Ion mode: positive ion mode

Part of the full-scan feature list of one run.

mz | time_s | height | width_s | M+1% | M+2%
130.970 | 7 | 3.8e1 | 3 | - | -
117.932 | 15 | 2.1e1 | 5 | - | -
143.963 | 17 | 2.2e1 | 7 | - | -
117.937 | 22 | 2.2e1 | 17 | - | -
143.961 | 27 | 2.4e1 | 4 | - | -
117.935 | 27 | 2.3e1 | 13 | - | -
128.954 | 30 | 3.4e1 | 10 | - | -
143.959 | 32 | 2.0e1 | 7 | - | -
128.952 | 37 | 3.4e1 | 11 | - | -
145.932 | 39 | 2.2e1 | 7 | - | -
146.167 | 41 | 6.8e1 | 4 | - | -
796.813 | 42 | 2.6e1 | 3 | - | -
754.860 | 43 | 8.1e1 | 4 | - | -
645.851 | 43 | 7.8e1 | 4 | - | -
584.893 | 43 | 7.6e1 | 4 | - | -
416.867 | 43 | 7.5e1 | 5 | - | -
869.827 | 43 | 7.4e1 | 3 | - | -
646.842 | 43 | 6.6e1 | 4 | - | -
129.032 | 43 | 6.6e1 | 3 | - | -
585.886 | 43 | 5.4e1 | 4 | - | -
868.839 | 43 | 5.2e1 | 4 | - | -
752.861 | 43 | 5.1e1 | 3 | - | -
482.852 | 43 | 5.0e1 | 5 | - | -
724.861 | 43 | 5.0e1 | 3 | - | -
123.043 | 43 | 4.8e1 | 4 | - | -
368.877 | 43 | 4.1e1 | 4 | - | -
867.832 | 43 | 3.9e1 | 3 | - | -
985.792 | 43 | 3.9e1 | 4 | - | -
263.936 | 43 | 3.8e1 | 4 | - | -
242.003 | 43 | 3.2e1 | 5 | - | -
538.880 | 43 | 3.1e1 | 3 | - | -
617.843 | 43 | 3.0e1 | 3 | - | -
885.301 | 43 | 2.9e1 | 3 | - | -
814.807 | 43 | 2.9e1 | 3 | - | -
839.832 | 43 | 2.9e1 | 3 | - | -
606.857 | 43 | 2.8e1 | 3 | - | -
986.776 | 43 | 2.6e1 | 3 | - | -
941.800 | 43 | 2.6e1 | 2 | - | -
570.845 | 43 | 2.2e1 | 2 | - | -
450.901 | 43 | 9.1e1 | 4 | - | -
